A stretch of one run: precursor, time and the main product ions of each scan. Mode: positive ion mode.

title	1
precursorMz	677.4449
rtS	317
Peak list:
87.047=2
136.052=2
145.073=2
171.018=3
258.089=2
282.244=1
292.208=2
301.986=2
319.222=2
321.236=4
322.136=2
329.200=2
335.225=5
337.228=2
348.095=2
351.213=2
379.209=2
381.191=2
381.243=9
382.250=2
383.254=4
385.280=2
400.736=2
408.081=2
477.094=1
513.314=2
519.703=2
535.617=3
570.971=2
638.542=1
649.073=2
651.840=3
674.492=3
675.375=2
675.430=2
677.443=100

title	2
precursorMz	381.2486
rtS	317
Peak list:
77.002=1
95.015=1
135.049=1
153.024=1
165.057=1
171.078=1
190.942=1
193.156=1
210.092=1
211.213=1
233.801=1
250.143=1
263.127=1
275.216=1
287.161=1
288.948=1
296.287=1
307.190=1
309.709=1
327.269=1
338.741=1
339.187=1
343.019=1
351.034=1
353.201=1
359.779=1
362.253=1
363.243=1
364.279=1
374.715=1
379.231=2
379.734=1
381.244=100

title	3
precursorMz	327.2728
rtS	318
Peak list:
77.004=18
84.960=5
95.017=36
97.018=4
97.101=6
109.104=5
111.108=4
113.028=17
117.037=7
119.035=5
123.079=4
145.073=8
146.115=5
147.097=5
149.104=8
149.134=4
153.114=4
157.121=4
167.182=4
197.155=4
205.112=4
209.062=5
209.121=4
237.966=4
251.274=4
267.262=4
281.123=5
284.185=5
292.231=4
293.210=5
303.276=4
306.696=5
308.245=4
317.179=8
325.257=16
327.271=100

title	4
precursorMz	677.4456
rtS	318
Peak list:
99.043=2
120.079=2
146.104=2
181.065=2
184.079=2
201.159=2
231.117=2
245.147=2
293.057=2
299.218=3
319.221=3
321.237=5
323.190=2
335.222=2
336.944=2
362.240=2
365.171=2
366.224=2
371.170=3
372.995=2
379.205=2
381.120=3
381.222=4
381.251=9
382.222=2
383.242=3
397.216=3
495.331=2
516.234=2
538.517=2
549.128=2
587.573=3
615.911=2
630.867=2
675.345=4
677.445=100

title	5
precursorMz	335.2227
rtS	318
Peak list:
95.088=7
121.046=4
122.030=4
123.040=7
125.023=5
137.054=4
150.062=11
151.064=5
153.077=5
155.090=6
156.145=7
157.085=6
159.119=4
164.083=11
177.046=6
177.088=5
179.013=5
181.084=5
185.062=5
193.127=5
213.031=5
218.106=5
221.151=5
221.957=5
235.129=6
239.220=6
282.103=5
298.147=7
300.175=5
301.172=5
307.138=4
317.233=6
319.158=7
332.764=5
333.203=54
335.218=100

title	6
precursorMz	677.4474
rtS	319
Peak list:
79.053=2
117.090=3
131.067=2
173.120=2
182.008=2
209.976=2
242.014=2
242.136=2
285.029=2
305.972=3
314.178=2
318.281=2
319.174=2
319.230=3
321.120=2
321.248=5
322.248=2
337.209=2
365.125=2
381.248=10
382.244=3
383.181=2
409.259=2
410.015=2
417.204=2
432.193=2
434.188=2
532.042=2
577.404=2
579.255=2
580.376=2
643.243=2
655.378=2
657.180=2
675.416=3
677.446=100

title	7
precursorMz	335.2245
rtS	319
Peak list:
85.065=34
97.070=55
137.025=28
151.075=76
157.042=34
167.107=30
175.102=50
178.115=50
179.113=54
191.015=31
191.057=36
193.116=35
209.121=49
220.903=46
223.045=31
227.031=34
233.143=42
235.134=50
235.174=35
237.183=28
249.164=36
251.070=32
257.100=32
267.209=43
273.138=47
276.201=41
277.179=50
277.224=35
295.710=59
303.236=42
311.225=31
317.215=38
319.228=47
331.175=32
331.214=47
333.199=100

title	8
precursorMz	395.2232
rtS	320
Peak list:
127.011=4
128.999=5
154.055=4
167.060=4
171.082=3
173.071=5
210.225=4
217.019=4
222.094=4
227.112=4
241.050=4
245.104=4
245.143=4
251.163=5
251.304=4
298.104=5
301.212=5
326.971=4
327.277=5
331.165=3
342.250=4
352.002=5
353.304=5
354.035=5
361.153=4
362.233=5
373.044=4
377.217=4
378.316=4
379.230=5
379.318=15
381.322=5
384.276=4
393.224=9
393.294=5
395.223=100

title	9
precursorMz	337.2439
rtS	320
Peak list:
81.071=18
94.039=17
95.044=18
96.991=21
107.084=19
109.995=16
123.045=24
125.021=22
136.050=14
154.952=16
165.087=18
167.053=14
179.109=33
196.027=20
200.989=15
209.120=33
217.118=17
218.130=20
223.124=16
235.135=16
236.173=14
241.180=15
264.168=21
265.132=15
279.239=14
281.016=20
301.179=20
313.186=14
314.212=20
319.225=20
321.252=26
323.243=33
332.180=14
335.143=21
335.221=100
335.257=20

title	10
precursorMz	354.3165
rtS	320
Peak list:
75.025=7
77.005=16
93.030=8
95.015=17
95.091=7
108.052=12
113.027=13
113.134=7
117.075=8
127.096=7
131.085=11
135.083=12
135.104=9
151.152=8
155.116=8
161.100=11
167.052=10
185.065=20
231.144=6
263.070=7
295.282=9
313.282=13
314.300=21
321.225=11
331.302=100
332.309=21
333.309=7
333.832=7
334.671=6
335.285=8
337.221=21
338.231=12
339.237=12
349.266=10
349.329=8
352.784=7

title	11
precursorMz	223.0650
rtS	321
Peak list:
84.958=6
91.058=7
129.070=13
134.960=9
149.027=13
153.973=7
154.969=7
159.974=10
165.114=7
173.062=8
177.024=9
179.124=7
179.969=10
180.076=7
180.130=23
182.106=12
182.992=8
185.961=15
187.120=12
188.987=8
191.022=11
196.018=9
196.976=6
197.130=11
199.076=9
201.131=10
203.113=7
203.139=12
209.014=18
209.103=12
210.012=9
210.135=12
210.995=12
215.002=13
223.065=100

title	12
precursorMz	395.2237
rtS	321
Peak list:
84.081=5
97.097=3
109.066=3
127.109=4
136.005=3
141.013=3
163.108=4
173.045=5
191.020=3
209.035=4
209.180=3
217.996=3
219.014=3
226.044=4
237.056=4
245.116=5
246.123=4
249.155=3
269.020=3
291.171=5
317.029=3
329.194=3
335.221=3
348.235=5
361.294=3
369.208=6
375.790=3
377.219=5
379.184=3
379.228=3
379.313=23
380.325=7
381.028=4
393.257=7
393.363=3
395.223=100

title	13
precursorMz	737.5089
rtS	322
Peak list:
181.085=4
185.134=7
223.059=4
232.991=4
243.963=4
245.146=4
247.049=4
249.104=6
273.196=5
282.200=5
286.135=4
308.039=4
311.240=5
327.200=6
359.260=5
368.987=5
375.222=6
381.246=100
382.137=6
382.247=24
383.220=4
383.256=25
384.155=5
392.729=5
397.233=5
406.677=4
413.167=8
420.231=6
437.171=4
525.391=4
537.133=4
543.336=5
719.417=5
726.678=7
735.474=6
737.501=51

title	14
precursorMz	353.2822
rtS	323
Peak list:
75.024=12
79.020=9
95.014=18
107.052=13
113.031=4
117.071=10
125.018=10
131.090=10
137.057=5
167.057=5
184.071=7
195.064=5
205.116=6
213.056=6
219.176=5
237.032=5
252.277=5
253.142=6
253.289=6
254.296=4
259.149=5
260.082=5
268.759=6
276.949=5
295.201=5
295.283=14
313.296=31
314.299=12
330.150=6
331.304=100
332.309=11
334.303=4
349.319=17
351.215=35
351.329=4
353.283=8

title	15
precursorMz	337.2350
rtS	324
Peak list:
93.066=6
122.026=8
135.075=7
145.100=7
151.074=6
154.936=9
165.078=7
178.096=8
179.105=7
181.092=9
184.809=7
191.045=8
191.121=7
192.152=6
207.102=9
207.134=6
220.138=6
221.151=6
223.177=10
233.084=10
249.156=6
250.186=7
259.179=10
277.156=7
277.178=13
277.260=6
291.153=10
307.185=6
310.774=7
319.227=14
321.239=8
323.244=7
324.060=9
335.219=52
337.239=100

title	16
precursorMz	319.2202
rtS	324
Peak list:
81.070=51
85.084=49
86.095=82
95.016=46
97.100=54
109.025=67
113.062=72
123.040=56
124.082=51
127.113=67
140.068=56
161.135=85
169.104=46
180.149=72
182.995=62
197.132=62
212.238=59
213.117=69
218.113=51
221.149=69
243.123=44
246.228=51
264.272=64
273.062=51
275.155=62
275.196=77
276.115=77
281.141=41
299.217=64
300.221=46
309.143=69
317.181=41
317.208=100
317.247=79
317.314=97

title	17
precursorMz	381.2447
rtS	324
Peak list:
365.258=1
379.227=2
381.245=100

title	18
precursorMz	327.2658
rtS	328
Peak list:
77.006=46
78.006=5
81.063=5
83.085=4
95.015=100
97.018=4
109.023=4
110.105=5
113.026=16
117.037=7
119.083=4
137.130=4
140.046=5
145.071=11
151.147=5
153.055=5
173.099=8
180.108=4
180.869=7
181.050=5
183.072=6
186.115=5
217.164=8
231.185=5
245.223=5
259.105=5
269.191=5
281.238=5
295.220=7
307.241=9
309.264=4
310.259=5
311.277=6
319.016=5
325.195=5
325.260=6

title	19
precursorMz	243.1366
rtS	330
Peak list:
81.068=2
97.107=4
109.102=4
111.116=2
113.026=3
117.050=4
125.113=2
153.129=3
166.052=3
167.011=2
189.004=2
189.084=2
189.165=3
192.123=2
196.060=4
197.146=3
198.167=2
201.121=2
204.120=4
209.190=2
218.127=7
219.143=5
220.146=4
221.145=6
224.175=2
225.151=2
231.016=2
238.222=2
243.137=100

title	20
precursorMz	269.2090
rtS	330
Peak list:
81.070=5
91.049=7
95.047=5
97.067=10
99.117=4
100.085=7
107.083=7
113.058=6
113.096=8
121.102=5
123.113=7
125.093=6
129.015=4
135.119=4
137.084=9
143.107=5
152.073=7
168.986=4
169.159=12
171.977=7
193.160=6
210.192=5
212.842=8
214.835=7
215.161=10
217.163=6
217.194=4
219.026=8
219.117=8
221.160=13
223.203=5
245.170=5
251.202=11
265.126=4
269.210=100

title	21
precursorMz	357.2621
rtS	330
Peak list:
77.006=9
95.019=8
95.084=11
107.014=4
121.102=9
129.130=5
133.035=9
135.079=6
161.127=8
166.998=6
217.989=5
221.207=5
225.143=5
231.148=4
235.241=7
313.226=4
314.292=6
315.291=5
321.228=5
321.246=6
323.248=18
324.240=5
331.304=7
332.308=18
333.235=7
338.736=6
339.233=26
340.250=4
341.209=5
341.253=100
342.251=13
350.260=6
355.225=5
355.286=8
355.333=10
357.262=59

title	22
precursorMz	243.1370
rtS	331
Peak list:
83.084=2
131.089=2
139.019=2
147.122=2
149.100=3
150.174=2
157.074=3
163.148=2
175.035=2
190.087=2
201.123=2
208.927=1
209.041=2
209.808=2
218.117=3
219.016=4
219.123=4
219.177=3
221.134=2
223.083=2
228.142=2
243.137=100

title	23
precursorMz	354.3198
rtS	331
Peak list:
77.005=6
79.015=4
95.013=30
97.100=6
107.058=4
117.074=13
131.088=7
132.092=6
147.086=19
148.061=3
149.064=3
153.055=6
163.050=3
165.124=4
168.125=6
181.124=8
197.079=3
207.182=4
215.100=5
225.193=5
288.017=6
293.175=4
293.265=3
295.951=3
304.088=5
312.109=4
313.292=20
314.293=7
320.221=4
321.220=6
331.306=100
332.312=5
333.302=5
339.241=14
349.319=10
354.320=43

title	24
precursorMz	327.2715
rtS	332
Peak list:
77.004=55
78.999=5
79.052=6
84.092=6
85.099=8
95.017=94
95.087=10
95.119=5
99.047=5
113.029=13
117.068=6
123.114=4
135.101=4
135.116=4
147.086=9
151.097=4
157.068=6
165.069=5
167.016=5
167.133=7
168.987=4
173.093=5
185.084=4
199.163=4
207.164=5
283.776=5
285.274=5
286.968=5
290.183=6
290.237=6
309.280=7
317.249=4
317.753=5
320.126=5
325.263=7
327.274=100

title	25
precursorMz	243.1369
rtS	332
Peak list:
81.068=2
85.099=1
107.084=1
123.948=2
141.169=1
169.019=1
171.071=1
178.089=1
178.122=1
205.104=1
206.955=1
209.131=2
218.113=2
220.058=1
221.151=2
225.184=2
226.190=2
229.036=1
229.149=1
231.092=1
240.081=2
241.181=2
241.219=2
243.137=100

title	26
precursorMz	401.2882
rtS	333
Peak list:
77.004=4
125.022=3
134.985=4
153.005=5
171.011=4
212.911=3
235.124=3
247.090=3
263.194=5
267.144=3
285.034=3
306.297=4
311.019=3
317.208=3
318.703=4
319.193=4
325.225=3
326.221=3
331.064=4
340.252=4
362.745=3
365.331=3
367.277=3
369.155=3
371.144=3
375.234=5
377.981=3
378.008=3
378.171=5
378.945=3
380.141=4
382.248=3
384.306=5
399.254=14
399.380=3
401.289=100

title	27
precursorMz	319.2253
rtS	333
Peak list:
81.069=3
83.085=3
95.087=3
114.062=4
132.965=3
151.063=3
162.073=3
168.015=2
179.146=2
191.122=2
232.144=2
243.099=4
257.103=2
261.089=2
283.135=2
285.064=2
285.083=2
317.212=6
317.276=3
317.330=3
319.224=100

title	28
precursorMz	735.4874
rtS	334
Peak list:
87.044=3
118.927=3
133.074=3
137.090=3
163.059=2
247.979=2
251.029=4
303.038=3
331.167=3
341.789=2
358.275=2
373.245=3
381.243=18
383.276=4
385.263=3
387.272=2
390.202=2
401.260=3
407.269=2
409.275=2
415.226=3
416.128=3
447.014=2
535.309=3
545.335=3
563.368=2
572.271=4
583.804=3
590.293=2
619.374=5
644.008=2
667.008=2
667.763=3
687.189=2
727.700=3
735.487=100

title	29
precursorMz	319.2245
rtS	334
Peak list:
85.011=2
121.101=1
124.045=2
143.065=1
144.937=2
151.004=2
186.083=1
213.192=1
221.148=1
230.005=2
247.163=1
255.164=1
262.151=1
263.199=1
276.207=1
277.145=1
282.262=1
283.125=2
287.095=1
293.149=1
297.153=2
300.244=1
303.240=1
311.234=2
316.738=1
317.182=3
317.216=4
317.333=2
319.227=100

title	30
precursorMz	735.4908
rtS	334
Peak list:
121.066=2
155.092=2
184.044=2
215.016=2
243.046=2
269.962=3
311.231=3
323.022=2
339.040=3
351.228=3
356.036=3
373.184=2
376.234=3
381.243=24
383.265=3
384.273=2
385.237=3
390.196=2
399.068=4
401.202=2
405.203=2
427.224=3
452.325=2
503.338=3
538.805=3
546.390=2
591.313=2
658.355=3
673.321=3
691.857=2
697.425=3
702.438=2
714.502=2
732.419=2
732.563=2
735.488=100

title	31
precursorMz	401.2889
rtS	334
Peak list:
81.068=3
93.024=3
133.970=2
135.119=3
136.063=2
155.147=3
159.010=4
170.035=4
171.010=4
192.915=3
199.077=5
202.099=3
228.082=4
237.136=3
244.067=5
244.101=3
257.076=3
273.121=2
295.191=3
317.195=2
338.977=2
341.120=2
341.244=3
346.996=7
365.241=2
367.185=3
367.235=3
368.182=3
370.730=2
373.966=2
381.044=5
382.308=3
383.256=7
389.130=2
399.253=11
401.289=100

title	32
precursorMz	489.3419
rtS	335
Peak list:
102.069=5
109.027=4
126.100=5
135.116=4
136.005=4
145.106=4
155.101=4
161.021=5
165.109=4
190.990=4
196.980=4
215.027=4
227.051=4
236.989=4
246.166=6
274.934=4
296.195=6
316.156=5
322.207=5
324.973=6
358.141=4
371.161=4
383.225=8
402.038=4
402.190=5
405.166=5
419.175=11
420.187=6
437.189=8
442.193=12
449.537=5
457.725=4
459.025=4
459.762=4
475.244=6
489.343=100

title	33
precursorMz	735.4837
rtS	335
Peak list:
115.072=4
118.917=3
177.116=3
184.075=3
207.011=3
225.093=3
320.027=3
347.042=3
349.088=3
360.267=4
367.166=3
381.242=23
382.251=5
401.208=3
407.145=3
409.273=4
411.236=2
417.209=3
427.215=2
435.171=3
459.112=2
487.171=3
540.185=3
544.503=3
586.646=4
605.352=2
622.591=3
624.283=3
630.970=2
663.484=3
683.349=3
704.451=3
712.122=3
731.584=4
732.546=3
735.486=100

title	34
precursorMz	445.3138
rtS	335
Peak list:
127.073=5
130.996=5
135.117=4
155.065=5
155.150=6
157.123=4
173.005=5
185.063=4
192.939=4
205.031=5
212.031=4
215.180=5
217.115=5
221.036=4
251.056=5
271.078=5
274.155=5
284.893=4
296.137=6
306.033=4
315.146=5
315.179=4
359.171=6
360.254=9
370.081=5
379.242=7
397.196=5
419.163=5
419.260=7
422.259=5
427.216=4
437.186=11
443.156=4
443.194=4
443.263=8
445.316=100

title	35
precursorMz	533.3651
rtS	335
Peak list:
83.086=6
111.048=9
133.108=11
169.013=7
195.114=6
214.118=7
219.971=6
227.114=7
233.056=6
237.158=7
241.057=7
259.090=7
260.134=11
288.055=7
315.150=6
321.153=6
325.172=11
333.703=8
338.179=6
339.284=6
342.665=6
349.063=9
359.183=9
365.268=10
368.753=7
369.278=8
405.208=6
406.262=7
424.259=8
444.678=7
487.553=6
491.287=7
500.963=6
514.460=6
531.344=7
533.364=100

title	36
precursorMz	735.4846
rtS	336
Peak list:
175.143=8
179.051=3
184.055=3
193.104=5
199.058=3
254.190=4
261.996=3
290.253=4
333.190=6
343.190=4
359.213=3
373.316=4
374.339=3
379.177=3
379.243=5
381.242=15
383.238=3
384.168=5
392.196=7
413.265=3
418.214=4
449.146=4
472.342=4
511.010=3
543.129=5
622.019=7
675.066=5
697.431=5
701.771=3
712.426=4
715.459=3
732.541=4
733.149=6
733.335=7
733.452=4
735.485=100

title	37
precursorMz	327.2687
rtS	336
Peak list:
77.007=26
81.069=3
90.947=3
93.034=3
95.015=56
96.024=3
97.064=3
98.974=3
111.114=7
113.026=18
115.022=3
117.039=3
121.032=3
135.049=3
139.160=4
143.107=4
156.185=3
161.103=3
165.151=3
182.143=3
215.020=3
219.182=3
235.248=3
247.252=4
251.269=3
265.235=3
266.142=3
275.125=3
297.226=4
299.251=3
308.237=4
309.237=3
309.270=10
317.244=3
325.260=8
327.272=100

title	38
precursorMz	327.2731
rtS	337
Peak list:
77.004=47
95.016=56
97.012=3
97.098=5
105.033=4
109.032=4
113.027=11
117.072=3
118.029=4
121.104=5
123.120=3
137.136=5
155.018=5
163.110=4
177.117=5
183.141=3
193.067=4
196.954=3
197.225=4
205.165=3
221.226=3
233.202=6
238.958=4
249.264=5
251.279=8
252.284=4
257.180=4
259.199=4
281.230=3
303.287=5
309.260=10
309.291=3
317.158=3
325.196=3
325.267=8
327.274=100

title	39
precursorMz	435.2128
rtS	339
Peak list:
101.022=8
115.077=18
146.979=13
151.109=5
161.026=5
169.104=6
174.995=6
177.008=5
198.022=5
198.051=5
198.997=5
217.006=5
245.125=7
264.201=5
272.157=9
277.186=6
321.146=70
322.151=9
323.145=6
345.203=10
346.183=6
347.257=5
373.015=7
385.739=6
391.655=8
394.222=6
399.173=7
404.223=8
405.169=8
410.174=6
411.187=5
411.272=6
420.837=6
425.763=6
433.245=6
435.214=100

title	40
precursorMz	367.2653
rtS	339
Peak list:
111.004=7
139.038=6
140.064=6
171.112=5
188.071=7
188.149=6
195.037=7
200.120=5
205.103=5
219.124=7
221.154=8
225.077=6
235.185=6
238.166=6
243.139=8
247.021=6
255.087=7
259.204=6
265.096=8
267.168=6
279.221=5
283.041=5
308.194=5
329.249=5
345.216=19
346.734=8
347.213=6
351.276=6
352.740=9
356.758=6
362.259=6
364.186=6
365.159=5
365.205=7
365.260=7
367.266=100

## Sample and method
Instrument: impact
Study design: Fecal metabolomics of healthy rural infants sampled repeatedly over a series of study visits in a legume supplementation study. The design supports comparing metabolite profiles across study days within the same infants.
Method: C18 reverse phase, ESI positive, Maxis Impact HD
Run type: blank
Dataset: Malawi Legume Study
